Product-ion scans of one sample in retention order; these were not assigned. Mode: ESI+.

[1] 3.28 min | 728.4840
strong (>30%): 728.481 668.520
medium (5-30%): 608.497 184.073 444.273 323.228
weak (<5%): 443.273 384.258 309.213 341.240 607.495 667.514 383.249 626.516 324.225 310.218 686.522 327.223 693.471 342.239 667.555 711.435 328.224 545.407 654.486 461.286 401.276 686.568

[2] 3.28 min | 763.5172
strong (>30%): 763.513
medium (5-30%): 635.490 727.524 728.479 667.521 309.207 383.248 653.484 653.514 667.495 327.234 419.219
weak (<5%): 401.274 746.522 327.208 634.316 184.066 419.351 401.243 703.499 727.552 479.309 383.322 727.575 653.474 475.291 327.215 705.477 704.386 383.228

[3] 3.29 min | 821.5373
strong (>30%): 821.543 618.310
medium (5-30%): 804.509 562.248 674.375 506.193 730.445 803.566
weak (<5%): 184.075 477.191 456.219 219.175 294.106 748.433 803.543 530.286 761.477 368.178 512.282 766.556 762.455 400.147 586.352 456.202 790.564 441.938 730.492 801.560 785.479 185.076

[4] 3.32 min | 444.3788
strong (>30%): 444.378 59.063 324.226
medium (5-30%): 342.237 310.211 323.225 328.217 384.256 402.259
weak (<5%): 427.309 185.115 309.209 315.172 327.225 341.236 402.197 341.215 58.888 427.281 426.252 409.365

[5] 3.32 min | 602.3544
strong (>30%): 602.357
medium (5-30%): 482.216 500.227
weak (<5%): 542.233 166.024 506.369 219.175 384.229 219.169

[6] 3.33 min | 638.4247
strong (>30%): 638.424
medium (5-30%): 59.063
weak (<5%): 621.317 509.177 165.026 184.079 582.276 335.182 582.241

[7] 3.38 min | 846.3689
strong (>30%): 829.339 846.371 828.532
medium (5-30%): 184.073 551.232 279.124 695.263 646.405
weak (<5%): 796.548 397.206 263.127 634.409 663.519 561.194 829.567 495.171 792.517 787.434 720.446 690.442 119.085 133.062 814.530 810.532 728.485 321.023 701.434 660.429 711.283

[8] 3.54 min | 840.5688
strong (>30%): 840.567 822.560 804.544
medium (5-30%): 184.072 672.418
weak (<5%): 837.845 781.505 450.345 808.519 802.526 670.446 672.468 186.076

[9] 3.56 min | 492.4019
strong (>30%): 102.129 475.297 363.171 492.401
medium (5-30%): 419.232 307.108 251.045 325.221
weak (<5%): 269.150 60.084 100.115 432.268 415.092 475.350 310.004

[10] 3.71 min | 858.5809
strong (>30%): 858.580
medium (5-30%): 840.568 184.072 822.558
weak (<5%): 648.422 662.432 740.485 804.552

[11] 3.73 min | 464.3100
strong (>30%): 447.286 423.322 464.314
medium (5-30%): 441.332 181.026
weak (<5%): 74.099 446.390 447.340 447.124 429.372 447.371 446.362 447.391 267.274 223.063 149.045

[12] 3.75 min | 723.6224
strong (>30%): 365.323 723.629
medium (5-30%): 531.263 397.291 369.351 513.268 88.112 415.296 370.348 423.203
weak (<5%): 663.290 413.261 365.359 364.320 475.245 414.279 573.291 661.255 619.253 186.038 663.356 601.303 149.024 414.256 397.270 89.115

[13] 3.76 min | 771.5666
strong (>30%): 413.264 753.518
medium (5-30%): 184.074 381.297
weak (<5%): 185.076 381.243 301.149 735.475 709.791

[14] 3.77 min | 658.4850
strong (>30%): 658.486
medium (5-30%): 177.090
weak (<5%): 459.257 369.345 133.063 177.114 459.234 258.274 623.489 598.315 133.083 258.284

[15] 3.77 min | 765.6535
strong (>30%): 365.322 765.650
medium (5-30%): 383.322
weak (<5%): 580.531 367.344 364.319 748.466 546.266 383.351 365.360 364.155

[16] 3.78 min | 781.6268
strong (>30%): 381.296
medium (5-30%): 781.630
weak (<5%): 423.337 184.071 383.320 381.221 677.306 504.384 380.069 764.437 764.527 708.358 365.322

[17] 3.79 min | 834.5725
strong (>30%): 817.541 834.567
medium (5-30%): 761.480 632.328 576.266 688.388 660.396
weak (<5%): 772.520 336.189 705.419 716.460 219.173 498.296 470.228 554.355 526.286 184.073 604.331 599.378 816.559 163.111 548.270 543.313 364.182

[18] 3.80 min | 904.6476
strong (>30%): 904.651
medium (5-30%): 845.504 184.070 886.603 872.584 514.411 721.506 886.627 845.467
weak (<5%): 901.576 846.600 817.558 88.113 535.833 886.534 846.528 828.548 504.385 886.561 854.494 851.551 826.602 754.471 676.131 872.543 817.582 854.554

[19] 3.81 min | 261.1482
strong (>30%): 98.975 158.994 160.001 99.980
medium (5-30%): 141.000 160.036 178.022 159.045 173.133 54.994 116.988 201.059 177.008 139.998 156.891
weak (<5%): 141.012 57.072 201.097 201.068 71.958

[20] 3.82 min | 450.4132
strong (>30%): 347.313 59.064 450.409 433.386
medium (5-30%): 151.096 60.067 89.063 433.156 149.030 447.289 184.079 351.253 433.325 415.379
weak (<5%): 415.279 85.103 133.082 71.086 391.275

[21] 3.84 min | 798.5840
strong (>30%): 391.283
medium (5-30%): 780.545 149.023 184.072 279.159 167.034
weak (<5%): 261.149 408.309 113.133 415.301 398.297 391.719 390.030

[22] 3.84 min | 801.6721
strong (>30%): 401.340 783.572
medium (5-30%): 765.557 401.193 184.073 393.288 384.330 391.275 392.281 279.154 391.300 150.027 367.322 741.368
weak (<5%): 394.301 784.475 765.515 741.457 633.440 633.880 784.540 632.419 466.378 411.331 369.352 185.077 149.022 801.672 392.303 368.342 365.339 149.029 280.160 784.513

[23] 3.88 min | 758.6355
strong (>30%): 358.306
medium (5-30%): 740.517 184.073
weak (<5%): 351.212 423.329 367.339 368.358 723.458 368.349 368.248 333.197 741.444 681.352

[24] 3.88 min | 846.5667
strong (>30%): 828.545 184.073
medium (5-30%): 788.541 810.507 787.493
weak (<5%): 593.400 550.341 663.520 810.591 650.399 644.419 810.556 810.536 786.454 621.400 843.851 662.468

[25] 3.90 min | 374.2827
strong (>30%): 374.280
medium (5-30%): 357.289
weak (<5%): 357.214

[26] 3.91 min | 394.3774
strong (>30%): 59.063 394.373 195.119 151.027
medium (5-30%): 149.024 377.315 150.027 377.334 184.079 133.088 169.036 89.061 152.031
weak (<5%): 282.161 168.031 71.090 177.112 152.022 151.094 57.079

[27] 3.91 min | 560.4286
strong (>30%): 369.350
medium (5-30%): 543.402
weak (<5%): 215.176 135.114 501.332 233.227 259.238 380.180 147.118 543.385 533.277 161.141 247.256 525.366 121.100 179.177 177.163

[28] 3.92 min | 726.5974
strong (>30%): 391.283
medium (5-30%): 149.023 167.030 726.605 336.228 666.357 335.219
weak (<5%): 113.134 279.162 398.291 416.300 397.301 279.179 336.127 414.285 391.204 174.058 184.074 398.314 336.324 397.286

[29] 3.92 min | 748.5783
strong (>30%): 413.264
medium (5-30%): 358.302 730.529 184.074
weak (<5%): 341.094 391.284 713.414 730.558 688.420 695.495 219.175 358.369

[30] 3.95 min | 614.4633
strong (>30%): 614.459 177.091
medium (5-30%): 369.352 415.242
weak (<5%): 415.226 177.111 133.064 467.374 133.086 383.347 612.477 383.327 89.064 319.201 555.334 554.387

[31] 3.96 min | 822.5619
strong (>30%): 822.557 804.548
medium (5-30%): 184.072
weak (<5%): 763.474 639.485

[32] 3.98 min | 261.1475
strong (>30%): 98.975 99.978
medium (5-30%): 140.003 158.991 159.002 159.996 141.004 178.013 160.037 201.065 116.985 159.036 158.011 59.063
weak (<5%): 141.038 101.011 226.153 201.001 175.060 98.998

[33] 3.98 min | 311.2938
strong (>30%): 294.207 221.114 277.177 239.232 194.156 294.226 199.148
medium (5-30%): 195.174 95.086 57.073

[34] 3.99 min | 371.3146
strong (>30%): 354.347 371.320 355.069 268.260 354.377
medium (5-30%): 59.063 129.054 313.337 101.060 259.183 107.098 148.120 81.074 129.064 111.046
weak (<5%): 312.298 312.343 71.087 268.974 69.071

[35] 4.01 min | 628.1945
strong (>30%): 371.099 355.070 628.194
medium (5-30%): 445.118 281.050 223.062 341.020 429.088 297.080 266.997 611.176 611.346
weak (<5%): 593.132 299.066 611.279 285.004 389.109 225.046 73.046 359.029 241.078 626.202 73.052 241.064 383.313 361.204 593.181 149.044 207.031 415.033 369.351 611.210 268.969 593.153

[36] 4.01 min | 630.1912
strong (>30%): 373.098 357.064 630.189 371.100 447.119 355.071 369.352
medium (5-30%): 356.071 223.065 372.095 446.122 225.058 343.015 429.093 283.050 595.162 341.018 431.083 268.993 184.078 209.031 282.053 595.153 297.080 445.106 224.065 299.078 241.073 285.007 281.061 613.352 372.114
weak (<5%): 447.141 445.141 430.078 73.050

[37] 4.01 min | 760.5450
strong (>30%): 742.531 760.541
medium (5-30%): 184.073
weak (<5%): 631.313 740.125 370.372

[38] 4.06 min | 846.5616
strong (>30%): 846.558 828.549
medium (5-30%): 184.073
weak (<5%): 787.487 663.515 663.488 810.565 788.544

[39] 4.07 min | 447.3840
strong (>30%): 429.367
medium (5-30%): 430.316 165.091 343.041 327.212 71.089 430.290 177.090 159.115 331.293 137.091
weak (<5%): 59.068

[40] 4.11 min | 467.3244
strong (>30%): 411.267 432.345
medium (5-30%): 175.016 231.074 355.196 233.031 231.087
weak (<5%): 261.136

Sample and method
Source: Rattus norvegicus
Time: 52 weeks of diet
Material: plasma
Treatment: caloric restriction 40%
Feeding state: Fast
Genotype: low capacity runner
Method: reversed phase LC-QTOF
Dataset: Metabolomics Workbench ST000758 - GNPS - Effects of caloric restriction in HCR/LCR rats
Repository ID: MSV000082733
